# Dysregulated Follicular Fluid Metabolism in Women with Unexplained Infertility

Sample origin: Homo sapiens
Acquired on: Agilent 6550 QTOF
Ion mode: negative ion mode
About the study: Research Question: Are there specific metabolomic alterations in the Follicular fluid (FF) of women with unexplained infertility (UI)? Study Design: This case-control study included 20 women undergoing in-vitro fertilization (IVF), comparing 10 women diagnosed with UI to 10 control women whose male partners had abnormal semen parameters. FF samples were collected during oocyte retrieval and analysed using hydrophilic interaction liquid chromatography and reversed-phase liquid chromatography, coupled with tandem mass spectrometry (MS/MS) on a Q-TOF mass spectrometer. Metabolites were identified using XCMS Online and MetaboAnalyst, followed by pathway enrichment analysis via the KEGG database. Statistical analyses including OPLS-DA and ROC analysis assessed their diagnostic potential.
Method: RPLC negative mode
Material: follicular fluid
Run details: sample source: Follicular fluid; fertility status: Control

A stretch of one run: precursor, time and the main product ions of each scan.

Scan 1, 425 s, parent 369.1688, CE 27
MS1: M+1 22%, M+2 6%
BEGIN PEAKS
135.050 <0.02>
140.992 <0.02>
160.032 <0.02>
217.009 <0.03>
218.988 <0.02>
228.984 <0.02>
230.984 <0.02>
254.953 <0.03>
256.967 <0.02>
258.983 <0.02>
287.014 <0.02>
303.943 <0.02>
308.960 <0.04>
312.982 <0.03>
322.986 <0.02>
328.971 <0.04>
350.996 <0.02>
369.169 <1.00>
END PEAKS

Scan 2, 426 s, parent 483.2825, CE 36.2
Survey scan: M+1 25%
BEGIN PEAKS
115.073 <1.00>
148.983 <0.40>
204.988 <0.40>
228.969 <0.58>
238.974 <0.47>
272.963 <0.40>
280.981 <0.46>
283.016 <0.42>
295.960 <0.39>
302.956 <0.62>
302.985 <0.44>
319.927 <0.47>
338.989 <0.39>
346.949 <0.44>
348.927 <0.44>
381.093 <0.53>
396.971 <0.39>
399.285 <0.44>
END PEAKS

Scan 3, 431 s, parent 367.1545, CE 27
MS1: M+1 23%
BEGIN PEAKS
159.057 <0.06>
176.985 <0.07>
194.895 <0.08>
194.984 <0.08>
216.983 <0.05>
223.000 <0.07>
232.942 <0.05>
234.998 <0.08>
264.961 <0.12>
264.988 <0.05>
278.965 <0.07>
287.166 <0.08>
302.985 <0.07>
308.938 <0.05>
308.973 <0.06>
328.979 <0.12>
330.968 <0.06>
367.153 <1.00>
END PEAKS

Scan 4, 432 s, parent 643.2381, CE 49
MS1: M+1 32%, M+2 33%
BEGIN PEAKS
130.990 <0.24>
162.836 <0.41>
167.054 <0.26>
210.999 <0.89>
212.976 <0.71>
243.114 <0.67>
255.974 <1.00>
273.054 <0.79>
291.026 <0.23>
305.018 <0.80>
339.999 <0.25>
355.924 <0.23>
358.946 <0.44>
374.926 <0.28>
378.976 <0.82>
381.148 <0.25>
436.965 <0.35>
577.213 <0.45>
END PEAKS

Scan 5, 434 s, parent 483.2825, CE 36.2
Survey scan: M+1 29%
BEGIN PEAKS
115.075 <0.84>
130.986 <0.31>
146.977 <0.31>
219.040 <0.32>
254.945 <0.31>
288.962 <0.29>
300.015 <0.44>
302.973 <0.32>
312.980 <0.73>
316.983 <0.36>
320.929 <0.43>
331.227 <1.00>
331.970 <0.48>
342.976 <0.35>
367.133 <0.33>
382.965 <0.33>
399.291 <0.59>
427.212 <0.33>
END PEAKS

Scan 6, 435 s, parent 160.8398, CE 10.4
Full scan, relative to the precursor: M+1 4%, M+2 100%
BEGIN PEAKS
106.096 <0.04>
116.924 <0.10>
142.000 <0.03>
160.841 <1.00>
END PEAKS

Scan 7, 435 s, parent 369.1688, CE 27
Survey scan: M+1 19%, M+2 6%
BEGIN PEAKS
116.995 <0.03>
142.994 <0.04>
177.992 <0.04>
202.025 <0.04>
233.005 <0.05>
234.961 <0.04>
254.985 <0.04>
257.996 <0.03>
263.212 <0.05>
264.988 <0.04>
291.193 <0.05>
302.979 <0.03>
326.207 <0.04>
327.230 <0.03>
328.982 <0.08>
332.929 <0.05>
352.984 <0.07>
369.169 <1.00>
END PEAKS

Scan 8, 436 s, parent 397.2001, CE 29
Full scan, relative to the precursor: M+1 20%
BEGIN PEAKS
128.998 <0.06>
216.953 <0.08>
222.901 <0.06>
230.987 <0.06>
239.083 <0.06>
252.958 <0.10>
276.981 <0.05>
288.987 <0.06>
290.978 <0.08>
328.963 <0.08>
330.977 <0.08>
333.961 <0.08>
338.984 <0.09>
340.983 <0.20>
356.962 <0.06>
360.978 <0.07>
378.972 <0.14>
397.199 <1.00>
END PEAKS

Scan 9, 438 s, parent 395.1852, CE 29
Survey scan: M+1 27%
BEGIN PEAKS
114.988 <0.07>
172.975 <0.09>
192.945 <0.07>
228.990 <0.10>
240.975 <0.07>
240.987 <0.09>
266.975 <0.10>
270.981 <0.09>
280.951 <0.07>
290.987 <0.18>
310.995 <0.08>
314.987 <0.08>
318.980 <0.07>
328.980 <0.13>
356.948 <0.07>
356.973 <0.09>
367.234 <0.08>
395.184 <1.00>
END PEAKS

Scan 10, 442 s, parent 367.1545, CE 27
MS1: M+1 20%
BEGIN PEAKS
160.999 <0.08>
178.971 <0.06>
247.084 <0.05>
248.822 <0.05>
272.922 <0.05>
281.988 <0.06>
287.142 <0.11>
299.982 <0.07>
306.968 <0.05>
313.093 <0.07>
318.981 <0.12>
326.987 <0.06>
328.948 <0.07>
328.977 <0.10>
341.162 <0.08>
349.021 <0.05>
351.001 <0.05>
367.154 <1.00>
END PEAKS

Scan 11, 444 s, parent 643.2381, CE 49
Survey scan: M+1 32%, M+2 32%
BEGIN PEAKS
158.986 <0.33>
160.820 <0.47>
181.011 <0.27>
312.976 <0.33>
325.003 <0.41>
330.992 <0.28>
332.998 <0.29>
339.010 <0.33>
340.950 <0.34>
344.991 <0.27>
349.977 <0.50>
353.036 <0.41>
360.961 <0.50>
380.952 <0.35>
382.985 <1.00>
384.980 <0.52>
395.149 <0.55>
438.980 <0.25>
END PEAKS

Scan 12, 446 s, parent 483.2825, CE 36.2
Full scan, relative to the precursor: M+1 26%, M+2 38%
BEGIN PEAKS
115.072 <0.24>
116.074 <0.37>
168.986 <0.24>
199.148 <0.24>
204.963 <0.26>
208.980 <0.22>
242.986 <0.33>
273.997 <0.32>
302.191 <0.29>
318.944 <0.25>
331.208 <0.79>
331.227 <1.00>
332.227 <0.26>
356.996 <0.36>
399.242 <0.40>
399.283 <0.29>
400.252 <0.24>
446.880 <0.26>
END PEAKS

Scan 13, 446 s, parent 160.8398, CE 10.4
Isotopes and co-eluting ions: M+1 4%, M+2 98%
BEGIN PEAKS
104.992 <1.00>
105.013 <0.17>
116.925 <0.99>
118.017 <0.70>
118.988 <0.24>
END PEAKS

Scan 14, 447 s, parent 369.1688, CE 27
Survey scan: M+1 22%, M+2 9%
BEGIN PEAKS
118.934 <0.02>
162.997 <0.03>
172.951 <0.03>
210.191 <0.04>
218.988 <0.03>
253.004 <0.03>
266.970 <0.02>
302.987 <0.07>
304.961 <0.03>
304.977 <0.05>
311.002 <0.03>
312.982 <0.03>
315.135 <0.03>
324.985 <0.03>
332.983 <0.03>
340.976 <0.02>
352.978 <0.03>
369.169 <1.00>
END PEAKS

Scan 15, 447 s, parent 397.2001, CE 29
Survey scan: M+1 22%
BEGIN PEAKS
102.049 <0.05>
192.990 <0.07>
210.997 <0.06>
228.977 <0.06>
241.975 <0.04>
243.980 <0.06>
268.982 <0.04>
290.987 <0.08>
294.984 <0.06>
300.958 <0.05>
309.965 <0.05>
313.987 <0.06>
328.982 <0.06>
340.980 <0.07>
378.901 <0.06>
378.979 <0.08>
380.992 <0.05>
397.200 <1.00>
END PEAKS

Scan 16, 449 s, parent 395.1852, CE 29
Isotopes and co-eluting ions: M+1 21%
BEGIN PEAKS
110.993 <0.09>
136.970 <0.06>
182.984 <0.07>
246.093 <0.07>
278.978 <0.08>
294.972 <0.09>
298.980 <0.09>
306.975 <0.06>
314.987 <0.16>
318.976 <0.09>
328.985 <0.08>
334.991 <0.11>
354.984 <0.10>
356.976 <0.08>
368.973 <0.06>
374.967 <0.08>
378.978 <0.08>
395.187 <1.00>
END PEAKS

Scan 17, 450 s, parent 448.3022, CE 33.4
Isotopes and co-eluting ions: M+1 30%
BEGIN PEAKS
108.990 <0.08>
226.990 <0.07>
228.988 <0.09>
240.981 <0.08>
256.986 <0.07>
276.985 <0.07>
280.981 <0.08>
339.982 <0.07>
340.982 <0.10>
350.977 <0.10>
364.975 <0.09>
368.979 <0.09>
386.303 <0.27>
390.974 <0.08>
404.315 <0.13>
410.964 <0.08>
410.984 <0.12>
448.304 <1.00>
END PEAKS

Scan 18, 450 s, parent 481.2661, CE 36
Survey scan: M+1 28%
BEGIN PEAKS
115.072 <0.84>
272.995 <0.18>
273.997 <0.15>
290.977 <0.18>
314.987 <0.18>
316.980 <0.21>
328.982 <0.15>
329.175 <0.18>
329.206 <0.37>
331.221 <0.71>
332.227 <0.35>
381.279 <0.17>
397.270 <0.21>
398.272 <0.22>
399.286 <1.00>
400.260 <0.17>
400.289 <0.19>
448.302 <0.39>
END PEAKS

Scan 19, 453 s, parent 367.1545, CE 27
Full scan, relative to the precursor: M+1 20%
BEGIN PEAKS
160.813 <0.04>
182.984 <0.05>
190.050 <0.05>
198.983 <0.06>
204.988 <0.07>
252.990 <0.05>
271.002 <0.05>
278.982 <0.07>
282.992 <0.06>
302.954 <0.06>
304.982 <0.04>
308.997 <0.05>
311.112 <0.04>
324.988 <0.05>
326.983 <0.04>
328.980 <0.16>
330.975 <0.06>
367.156 <1.00>
END PEAKS

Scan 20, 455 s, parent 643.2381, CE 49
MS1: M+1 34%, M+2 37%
BEGIN PEAKS
118.991 <0.45>
134.056 <0.44>
147.987 <0.57>
156.871 <1.00>
158.986 <0.43>
166.937 <0.49>
169.869 <0.47>
231.012 <0.56>
253.129 <0.81>
265.123 <0.40>
290.977 <0.44>
304.995 <0.59>
309.034 <0.63>
319.017 <0.46>
340.983 <0.42>
372.961 <0.45>
387.003 <0.59>
390.993 <0.51>
END PEAKS

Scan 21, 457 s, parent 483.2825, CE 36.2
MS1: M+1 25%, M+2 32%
BEGIN PEAKS
115.071 <0.55>
150.967 <0.41>
246.995 <0.27>
256.989 <0.26>
278.978 <0.26>
284.987 <0.41>
301.206 <0.29>
302.958 <0.48>
331.210 <0.64>
340.975 <0.36>
352.991 <0.31>
361.973 <0.24>
378.976 <0.27>
386.318 <0.23>
399.216 <0.39>
399.281 <1.00>
400.293 <0.33>
406.947 <0.27>
END PEAKS

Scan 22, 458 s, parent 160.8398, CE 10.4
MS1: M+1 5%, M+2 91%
BEGIN PEAKS
119.015 <0.09>
160.838 <1.00>
END PEAKS

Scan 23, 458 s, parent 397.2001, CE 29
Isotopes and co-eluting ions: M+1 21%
BEGIN PEAKS
116.991 <0.05>
181.978 <0.07>
189.048 <0.07>
216.989 <0.06>
238.991 <0.09>
278.983 <0.06>
290.985 <0.14>
302.985 <0.05>
309.947 <0.05>
316.986 <0.05>
328.982 <0.16>
338.973 <0.06>
340.981 <0.09>
358.985 <0.08>
378.950 <0.10>
378.979 <0.11>
381.033 <0.05>
397.201 <1.00>
END PEAKS

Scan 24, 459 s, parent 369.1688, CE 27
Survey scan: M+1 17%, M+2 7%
BEGIN PEAKS
149.148 <0.06>
192.980 <0.05>
204.986 <0.07>
225.013 <0.06>
228.995 <0.05>
254.969 <0.07>
254.983 <0.05>
282.981 <0.07>
283.156 <0.05>
290.984 <0.05>
304.974 <0.06>
310.992 <0.05>
324.991 <0.05>
340.976 <0.07>
341.979 <0.05>
348.982 <0.05>
352.988 <0.05>
369.165 <1.00>
END PEAKS

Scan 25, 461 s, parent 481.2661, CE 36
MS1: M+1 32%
BEGIN PEAKS
115.074 <1.00>
125.019 <0.19>
126.032 <0.27>
290.985 <0.29>
314.987 <0.23>
329.197 <0.45>
331.222 <0.37>
332.231 <0.25>
332.993 <0.18>
338.982 <0.20>
361.014 <0.19>
397.188 <0.17>
397.268 <0.93>
399.219 <0.24>
399.290 <0.97>
443.230 <0.18>
443.278 <0.31>
448.296 <0.37>
END PEAKS

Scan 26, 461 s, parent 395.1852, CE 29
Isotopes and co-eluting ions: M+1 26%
BEGIN PEAKS
122.967 <0.06>
164.171 <0.10>
183.003 <0.07>
221.991 <0.07>
262.988 <0.07>
276.991 <0.08>
284.982 <0.08>
288.986 <0.07>
296.993 <0.10>
326.993 <0.09>
328.974 <0.10>
335.079 <0.09>
336.994 <0.08>
338.980 <0.06>
354.994 <0.09>
356.970 <0.12>
376.967 <0.07>
395.185 <1.00>
END PEAKS

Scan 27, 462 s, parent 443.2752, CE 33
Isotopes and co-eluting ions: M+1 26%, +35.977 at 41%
BEGIN PEAKS
111.006 <0.22>
115.038 <0.48>
126.007 <0.21>
126.029 <0.73>
127.035 <0.23>
144.038 <0.67>
242.979 <0.20>
266.987 <0.23>
288.981 <0.23>
340.986 <0.46>
357.234 <0.31>
369.232 <0.44>
381.269 <0.96>
382.278 <0.33>
386.969 <0.19>
425.267 <0.18>
426.257 <0.19>
443.275 <1.00>
END PEAKS

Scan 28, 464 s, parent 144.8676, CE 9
BEGIN PEAKS
118.029 <0.09>
144.865 <1.00>
END PEAKS

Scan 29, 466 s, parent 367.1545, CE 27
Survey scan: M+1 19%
BEGIN PEAKS
120.984 <0.05>
122.031 <0.08>
191.826 <0.05>
192.985 <0.06>
257.023 <0.05>
269.988 <0.05>
280.974 <0.05>
282.962 <0.04>
290.987 <0.07>
299.980 <0.05>
302.986 <0.11>
313.142 <0.06>
326.959 <0.06>
327.025 <0.05>
328.980 <0.12>
348.969 <0.05>
348.986 <0.08>
367.153 <1.00>
END PEAKS

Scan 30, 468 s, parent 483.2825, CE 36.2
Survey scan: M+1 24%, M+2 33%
BEGIN PEAKS
115.075 <1.00>
170.956 <0.30>
266.977 <0.41>
293.978 <0.28>
302.973 <0.24>
303.980 <0.29>
318.976 <0.29>
319.927 <0.45>
330.209 <0.29>
331.219 <0.56>
343.227 <0.29>
348.000 <0.25>
362.983 <0.23>
364.975 <0.35>
365.000 <0.26>
399.202 <0.30>
399.242 <0.55>
449.250 <0.30>
END PEAKS

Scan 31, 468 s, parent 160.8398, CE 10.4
BEGIN PEAKS
106.042 <0.22>
160.837 <1.00>
END PEAKS

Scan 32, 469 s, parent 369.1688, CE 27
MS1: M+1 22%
BEGIN PEAKS
112.994 <0.06>
139.055 <0.07>
192.969 <0.06>
216.963 <0.06>
264.988 <0.13>
278.980 <0.07>
290.925 <0.05>
290.981 <0.09>
304.980 <0.06>
308.962 <0.09>
308.995 <0.06>
310.998 <0.09>
327.198 <0.05>
328.982 <0.09>
330.979 <0.06>
352.944 <0.05>
352.977 <0.08>
369.169 <1.00>
END PEAKS

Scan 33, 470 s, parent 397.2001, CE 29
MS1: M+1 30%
BEGIN PEAKS
130.994 <0.06>
149.095 <0.06>
221.113 <0.07>
256.984 <0.06>
257.968 <0.07>
266.978 <0.06>
288.985 <0.09>
299.179 <0.06>
309.991 <0.07>
320.997 <0.06>
332.996 <0.07>
340.978 <0.08>
356.970 <0.07>
360.987 <0.05>
378.910 <0.06>
378.978 <0.11>
380.953 <0.07>
397.201 <1.00>
END PEAKS

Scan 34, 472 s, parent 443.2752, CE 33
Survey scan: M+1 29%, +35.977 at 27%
BEGIN PEAKS
101.056 <0.28>
115.037 <0.16>
126.028 <0.64>
127.039 <0.18>
144.040 <0.74>
276.993 <0.16>
325.211 <0.16>
327.228 <0.16>
357.242 <0.31>
364.972 <0.23>
365.962 <0.19>
366.217 <0.15>
369.229 <0.46>
381.271 <0.97>
382.277 <0.37>
383.287 <0.17>
397.273 <0.19>
443.277 <1.00>
END PEAKS

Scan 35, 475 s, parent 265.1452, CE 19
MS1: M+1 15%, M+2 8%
BEGIN PEAKS
140.981 <0.12>
154.998 <0.10>
164.986 <0.10>
168.977 <0.07>
178.991 <0.09>
185.875 <0.13>
194.080 <0.13>
201.791 <0.08>
202.994 <0.08>
206.988 <0.19>
211.922 <0.09>
216.978 <0.14>
223.188 <0.07>
227.877 <0.07>
228.820 <0.06>
244.955 <0.07>
248.863 <0.05>
265.145 <1.00>
END PEAKS

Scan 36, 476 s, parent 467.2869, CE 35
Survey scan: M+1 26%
BEGIN PEAKS
116.994 <0.54>
166.988 <0.44>
222.063 <0.46>
232.973 <0.52>
240.980 <0.52>
247.020 <0.60>
264.983 <0.53>
274.966 <0.45>
278.984 <1.00>
294.948 <0.44>
302.981 <0.53>
306.981 <0.67>
309.983 <0.50>
323.008 <0.54>
331.000 <0.59>
340.983 <0.80>
347.003 <0.47>
357.944 <0.48>
END PEAKS

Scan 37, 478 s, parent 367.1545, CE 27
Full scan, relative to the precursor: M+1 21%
BEGIN PEAKS
149.069 <0.06>
206.059 <0.05>
234.981 <0.06>
237.985 <0.06>
239.228 <0.07>
254.962 <0.05>
260.000 <0.05>
276.979 <0.06>
284.059 <0.06>
290.978 <0.07>
300.993 <0.07>
308.995 <0.06>
318.974 <0.11>
326.955 <0.13>
328.981 <0.11>
349.008 <0.07>
350.953 <0.07>
367.156 <1.00>
END PEAKS

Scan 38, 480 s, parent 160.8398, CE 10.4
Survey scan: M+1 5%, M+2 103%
BEGIN PEAKS
118.022 <0.24>
160.842 <1.00>
END PEAKS

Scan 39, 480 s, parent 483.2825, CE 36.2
BEGIN PEAKS
115.074 <1.00>
118.992 <0.55>
159.096 <0.74>
183.007 <0.86>
196.993 <0.54>
204.983 <0.54>
213.950 <0.79>
252.986 <0.56>
266.977 <0.62>
276.987 <0.69>
318.950 <0.66>
330.975 <0.66>
331.992 <0.81>
332.217 <0.59>
358.973 <0.61>
399.286 <0.74>
402.981 <0.75>
463.971 <0.69>
END PEAKS

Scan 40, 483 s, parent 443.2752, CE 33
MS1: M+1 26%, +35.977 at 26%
BEGIN PEAKS
115.018 <0.44>
126.016 <0.21>
126.028 <0.34>
127.038 <0.30>
144.039 <0.47>
187.207 <0.22>
210.969 <0.20>
302.990 <0.20>
340.976 <0.25>
364.976 <0.31>
369.241 <0.39>
370.241 <0.26>
381.277 <1.00>
382.275 <0.29>
384.952 <0.25>
397.223 <0.21>
397.259 <0.20>
443.272 <0.82>
END PEAKS

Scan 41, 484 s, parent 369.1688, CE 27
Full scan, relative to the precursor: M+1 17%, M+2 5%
BEGIN PEAKS
205.006 <0.06>
216.942 <0.06>
216.989 <0.07>
262.995 <0.05>
272.982 <0.06>
288.986 <0.05>
290.989 <0.06>
298.926 <0.06>
302.987 <0.14>
303.962 <0.05>
311.161 <0.05>
313.105 <0.07>
328.966 <0.05>
329.963 <0.07>
330.976 <0.06>
331.019 <0.05>
332.993 <0.06>
369.168 <1.00>
END PEAKS

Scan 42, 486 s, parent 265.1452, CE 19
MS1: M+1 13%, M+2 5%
BEGIN PEAKS
135.021 <0.07>
140.972 <0.10>
146.864 <0.09>
153.972 <0.05>
167.063 <0.05>
168.872 <0.05>
185.873 <0.07>
187.873 <0.11>
187.980 <0.08>
198.946 <0.06>
198.995 <0.06>
206.982 <0.07>
218.958 <0.09>
223.963 <0.06>
224.996 <0.09>
244.978 <0.11>
245.001 <0.09>
265.143 <1.00>
END PEAKS

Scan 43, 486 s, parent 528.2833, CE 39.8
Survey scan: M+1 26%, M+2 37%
BEGIN PEAKS
152.992 <0.03>
168.039 <0.04>
224.067 <0.06>
253.213 <1.00>
254.217 <0.19>
255.228 <0.03>
END PEAKS

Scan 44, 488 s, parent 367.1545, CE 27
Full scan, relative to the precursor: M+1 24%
BEGIN PEAKS
108.990 <0.06>
132.985 <0.08>
154.974 <0.07>
178.988 <0.06>
183.007 <0.07>
222.995 <0.05>
247.020 <0.06>
247.878 <0.06>
250.970 <0.09>
264.988 <0.06>
266.994 <0.06>
270.980 <0.05>
312.976 <0.11>
326.976 <0.09>
328.996 <0.12>
337.156 <0.05>
349.041 <0.06>
367.152 <1.00>
END PEAKS

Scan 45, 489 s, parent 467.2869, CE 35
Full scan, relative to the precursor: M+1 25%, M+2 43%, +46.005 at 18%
BEGIN PEAKS
111.009 <0.12>
154.941 <0.13>
204.986 <0.18>
216.989 <0.16>
221.790 <0.17>
242.221 <0.19>
242.977 <0.13>
271.209 <0.13>
278.982 <0.22>
294.980 <0.17>
302.971 <0.15>
331.221 <1.00>
332.229 <0.31>
340.976 <0.19>
341.980 <0.15>
342.965 <0.12>
431.309 <0.19>
437.231 <0.14>
END PEAKS

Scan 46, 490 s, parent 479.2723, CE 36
BEGIN PEAKS
126.030 <0.18>
144.039 <0.12>
168.043 <0.12>
224.064 <0.11>
253.172 <0.15>
253.216 <0.69>
254.216 <1.00>
255.223 <0.21>
266.976 <0.09>
272.988 <0.09>
329.207 <0.15>
352.980 <0.13>
369.242 <0.11>
381.276 <0.24>
397.231 <0.13>
397.272 <0.21>
443.276 <0.40>
444.280 <0.13>
END PEAKS

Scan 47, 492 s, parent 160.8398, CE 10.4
BEGIN PEAKS
118.904 <0.02>
127.880 <0.18>
143.861 <0.18>
160.840 <1.00>
END PEAKS

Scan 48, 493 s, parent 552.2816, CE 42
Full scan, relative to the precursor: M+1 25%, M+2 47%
BEGIN PEAKS
152.995 <0.04>
168.041 <0.11>
224.043 <0.03>
224.067 <0.20>
242.078 <0.06>
277.214 <1.00>
278.218 <0.21>
279.229 <0.66>
280.222 <0.07>
290.985 <0.03>
320.982 <0.03>
340.984 <0.04>
350.983 <0.03>
364.955 <0.03>
364.980 <0.03>
390.948 <0.03>
390.975 <0.06>
404.976 <0.03>
END PEAKS

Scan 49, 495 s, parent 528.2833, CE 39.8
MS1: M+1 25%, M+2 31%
BEGIN PEAKS
152.993 <0.03>
168.040 <0.04>
224.064 <0.07>
253.214 <1.00>
254.216 <0.19>
255.230 <0.03>
END PEAKS

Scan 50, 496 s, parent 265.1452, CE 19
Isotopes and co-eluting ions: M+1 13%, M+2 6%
BEGIN PEAKS
108.990 <0.04>
116.995 <0.07>
117.047 <0.04>
142.989 <0.04>
147.007 <0.02>
158.971 <0.03>
176.996 <0.06>
178.993 <0.03>
182.988 <0.03>
186.857 <0.05>
191.089 <0.04>
194.067 <0.03>
209.862 <0.03>
216.988 <0.03>
221.816 <0.04>
226.992 <0.03>
246.978 <0.08>
265.143 <1.00>
END PEAKS

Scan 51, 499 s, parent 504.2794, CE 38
BEGIN PEAKS
152.971 <0.02>
152.993 <0.07>
168.042 <0.13>
224.069 <0.15>
227.199 <1.00>
228.204 <0.20>
229.204 <0.03>
279.228 <0.60>
280.187 <0.03>
280.234 <0.18>
281.240 <0.03>
340.977 <0.02>
END PEAKS

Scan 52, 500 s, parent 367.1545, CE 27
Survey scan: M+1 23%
BEGIN PEAKS
116.991 <0.07>
156.053 <0.08>
163.978 <0.07>
169.155 <0.07>
178.993 <0.17>
229.981 <0.08>
255.986 <0.08>
270.985 <0.06>
271.993 <0.07>
279.005 <0.13>
285.987 <0.07>
287.154 <0.09>
304.978 <0.06>
311.162 <0.15>
326.987 <0.08>
327.968 <0.08>
328.985 <0.06>
367.155 <1.00>
END PEAKS

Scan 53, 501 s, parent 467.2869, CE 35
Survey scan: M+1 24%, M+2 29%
BEGIN PEAKS
112.985 <0.05>
168.041 <0.08>
241.181 <0.08>
241.214 <0.16>
242.215 <0.31>
243.222 <0.04>
306.988 <0.05>
331.223 <1.00>
332.180 <0.07>
332.228 <0.33>
340.982 <0.05>
390.997 <0.04>
410.977 <0.05>
428.963 <0.05>
431.315 <0.11>
432.281 <0.06>
432.316 <0.05>
449.002 <0.05>
END PEAKS

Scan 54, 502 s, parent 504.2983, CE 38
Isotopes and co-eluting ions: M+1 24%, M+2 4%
BEGIN PEAKS
152.990 <0.03>
168.041 <0.07>
195.965 <0.04>
224.065 <0.11>
227.199 <0.48>
228.201 <0.10>
229.191 <0.04>
229.207 <0.04>
242.068 <0.03>
266.986 <0.02>
279.229 <1.00>
280.233 <0.24>
281.237 <0.03>
310.971 <0.02>
341.986 <0.03>
344.997 <0.02>
358.996 <0.02>
378.969 <0.02>
END PEAKS

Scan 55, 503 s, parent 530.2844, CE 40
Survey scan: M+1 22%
BEGIN PEAKS
152.984 <0.03>
152.994 <0.03>
168.041 <0.10>
224.069 <0.14>
253.214 <0.73>
254.218 <0.15>
255.229 <1.00>
256.233 <0.24>
279.230 <0.03>
END PEAKS

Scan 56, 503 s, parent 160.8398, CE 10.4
BEGIN PEAKS
100.922 <0.19>
102.975 <0.20>
118.024 <0.09>
140.990 <0.19>
160.838 <1.00>
END PEAKS

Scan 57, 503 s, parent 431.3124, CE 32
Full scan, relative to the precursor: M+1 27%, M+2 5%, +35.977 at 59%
BEGIN PEAKS
119.993 <0.03>
170.906 <0.02>
212.995 <0.03>
216.991 <0.04>
222.029 <0.03>
262.975 <0.02>
318.982 <0.03>
328.980 <0.04>
331.170 <0.11>
331.222 <1.00>
332.175 <0.04>
332.223 <0.16>
333.234 <0.03>
346.962 <0.03>
366.013 <0.02>
382.972 <0.03>
390.952 <0.02>
410.967 <0.05>
END PEAKS

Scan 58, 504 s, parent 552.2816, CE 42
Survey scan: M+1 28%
BEGIN PEAKS
152.993 <0.03>
168.039 <0.04>
224.064 <0.07>
242.078 <0.03>
277.214 <0.11>
278.215 <0.03>
279.230 <1.00>
280.233 <0.17>
END PEAKS

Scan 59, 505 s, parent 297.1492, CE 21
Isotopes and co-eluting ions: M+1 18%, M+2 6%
BEGIN PEAKS
120.052 <0.03>
130.142 <0.04>
176.981 <0.03>
182.970 <0.06>
183.008 <0.38>
183.136 <0.04>
184.018 <0.19>
184.992 <0.05>
194.984 <0.04>
212.190 <0.03>
214.997 <0.03>
228.985 <0.04>
256.981 <0.07>
258.983 <0.04>
276.991 <0.04>
278.982 <0.04>
282.960 <0.03>
297.149 <1.00>
END PEAKS

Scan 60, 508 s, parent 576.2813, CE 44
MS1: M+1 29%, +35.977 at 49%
BEGIN PEAKS
105.071 <0.02>
134.981 <0.03>
152.994 <0.12>
168.042 <0.24>
179.109 <0.02>
191.175 <0.03>
205.193 <0.07>
224.066 <0.40>
242.038 <0.02>
242.078 <0.13>
257.228 <0.04>
259.239 <0.13>
260.245 <0.04>
285.223 <0.04>
301.214 <0.08>
303.229 <1.00>
304.231 <0.25>
374.954 <0.02>
END PEAKS

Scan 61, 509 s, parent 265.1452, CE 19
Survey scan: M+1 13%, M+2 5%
BEGIN PEAKS
120.989 <0.07>
132.974 <0.05>
173.001 <0.05>
179.095 <0.06>
182.951 <0.05>
191.989 <0.06>
198.996 <0.09>
203.072 <0.08>
204.988 <0.06>
205.013 <0.05>
206.995 <0.07>
216.994 <0.07>
217.977 <0.12>
226.991 <0.05>
230.947 <0.05>
244.982 <0.08>
246.998 <0.08>
265.146 <1.00>
END PEAKS

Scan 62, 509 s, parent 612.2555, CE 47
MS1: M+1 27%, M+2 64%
BEGIN PEAKS
113.003 <0.55>
152.987 <0.54>
160.046 <1.00>
162.837 <0.80>
224.071 <0.58>
279.224 <0.85>
280.222 <0.70>
280.234 <0.58>
300.934 <0.55>
306.964 <0.64>
336.988 <0.55>
360.987 <0.54>
364.975 <0.70>
370.994 <0.98>
388.993 <0.65>
391.001 <0.83>
398.988 <0.54>
408.983 <0.58>
END PEAKS

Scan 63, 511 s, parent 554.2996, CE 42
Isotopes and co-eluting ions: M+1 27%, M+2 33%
BEGIN PEAKS
152.995 <0.03>
168.040 <0.03>
224.067 <0.09>
279.230 <1.00>
280.234 <0.20>
281.238 <0.03>
END PEAKS

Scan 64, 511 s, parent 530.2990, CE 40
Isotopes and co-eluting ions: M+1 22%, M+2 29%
BEGIN PEAKS
152.993 <0.02>
168.039 <0.02>
224.067 <0.06>
253.211 <0.04>
255.230 <1.00>
256.233 <0.21>
END PEAKS

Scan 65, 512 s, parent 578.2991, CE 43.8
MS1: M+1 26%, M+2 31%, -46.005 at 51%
BEGIN PEAKS
134.985 <0.04>
152.995 <0.14>
168.040 <0.15>
184.225 <0.04>
211.019 <0.03>
224.068 <0.22>
225.072 <0.04>
231.208 <0.05>
242.024 <0.03>
242.079 <0.19>
257.112 <0.05>
259.238 <0.09>
260.232 <0.05>
291.008 <0.04>
303.230 <1.00>
304.233 <0.37>
305.238 <0.06>
528.294 <0.04>
END PEAKS

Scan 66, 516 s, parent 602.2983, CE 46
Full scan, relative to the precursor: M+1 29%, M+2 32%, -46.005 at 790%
BEGIN PEAKS
135.114 <0.28>
152.992 <0.24>
163.073 <0.15>
168.038 <0.50>
182.974 <0.13>
224.038 <0.17>
224.069 <1.00>
225.070 <0.14>
242.065 <0.22>
264.993 <0.14>
266.994 <0.12>
268.973 <0.14>
270.979 <0.14>
283.244 <0.47>
284.243 <0.15>
327.205 <0.21>
327.229 <0.21>
400.984 <0.13>
END PEAKS

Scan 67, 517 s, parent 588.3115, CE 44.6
BEGIN PEAKS
108.987 <0.08>
149.129 <0.08>
152.989 <0.24>
154.985 <0.09>
168.040 <0.33>
170.047 <0.21>
192.105 <0.10>
224.064 <0.49>
225.069 <0.15>
255.229 <0.14>
259.240 <0.14>
303.188 <0.29>
303.230 <1.00>
304.234 <0.28>
305.245 <0.11>
374.985 <0.09>
378.996 <0.09>
432.954 <0.10>
END PEAKS

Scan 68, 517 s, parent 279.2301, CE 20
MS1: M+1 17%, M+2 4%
BEGIN PEAKS
116.987 <0.05>
120.982 <0.10>
130.990 <0.06>
156.974 <0.06>
160.001 <0.07>
164.964 <0.12>
170.951 <0.06>
178.951 <0.12>
210.978 <0.08>
212.000 <0.17>
216.988 <0.12>
218.986 <0.06>
238.985 <0.07>
240.986 <0.15>
242.987 <0.09>
260.992 <0.21>
262.980 <0.06>
279.229 <1.00>
END PEAKS

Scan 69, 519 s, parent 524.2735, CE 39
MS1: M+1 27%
BEGIN PEAKS
135.094 <0.05>
140.006 <0.13>
152.993 <0.06>
168.039 <0.18>
196.035 <0.18>
197.044 <0.04>
205.193 <0.05>
214.039 <0.05>
215.045 <0.04>
216.986 <0.09>
224.066 <0.26>
241.214 <0.25>
242.068 <0.07>
253.213 <1.00>
255.227 <0.07>
259.242 <0.05>
303.225 <0.24>
376.965 <0.04>
END PEAKS

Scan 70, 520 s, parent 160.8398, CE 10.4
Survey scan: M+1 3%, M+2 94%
BEGIN PEAKS
114.940 <0.21>
115.000 <0.38>
116.928 <0.25>
117.928 <0.16>
119.003 <0.21>
133.875 <0.10>
160.837 <1.00>
END PEAKS

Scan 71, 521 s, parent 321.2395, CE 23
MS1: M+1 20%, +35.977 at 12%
BEGIN PEAKS
140.990 <0.98>
150.097 <0.62>
166.983 <0.56>
175.078 <0.57>
187.011 <0.42>
209.086 <0.56>
216.978 <0.76>
222.004 <0.52>
229.992 <0.41>
234.998 <0.98>
252.986 <0.74>
254.985 <0.45>
262.972 <0.46>
274.984 <0.46>
282.968 <0.63>
293.043 <0.47>
302.983 <1.00>
304.982 <0.82>
END PEAKS

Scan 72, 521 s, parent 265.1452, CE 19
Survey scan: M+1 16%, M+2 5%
BEGIN PEAKS
108.979 <0.04>
113.003 <0.05>
154.095 <0.05>
156.972 <0.05>
178.988 <0.08>
182.998 <0.05>
197.001 <0.06>
198.999 <0.03>
204.993 <0.03>
205.870 <0.05>
216.969 <0.12>
216.988 <0.13>
217.985 <0.04>
218.987 <0.09>
226.981 <0.08>
236.987 <0.09>
245.985 <0.04>
265.145 <1.00>
END PEAKS

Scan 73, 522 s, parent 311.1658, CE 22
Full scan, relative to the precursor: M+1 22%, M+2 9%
BEGIN PEAKS
119.046 <0.05>
138.077 <0.04>
149.076 <0.06>
149.095 <0.28>
170.002 <0.07>
183.006 <0.57>
184.014 <0.18>
198.033 <0.05>
199.001 <0.07>
216.963 <0.04>
225.043 <0.04>
240.981 <0.04>
244.984 <0.05>
252.989 <0.05>
290.980 <0.08>
291.006 <0.05>
292.982 <0.05>
311.162 <1.00>
END PEAKS

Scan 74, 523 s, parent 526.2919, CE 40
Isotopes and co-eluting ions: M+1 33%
BEGIN PEAKS
168.041 <0.03>
224.066 <0.07>
253.213 <0.05>
255.230 <1.00>
303.229 <0.02>
END PEAKS
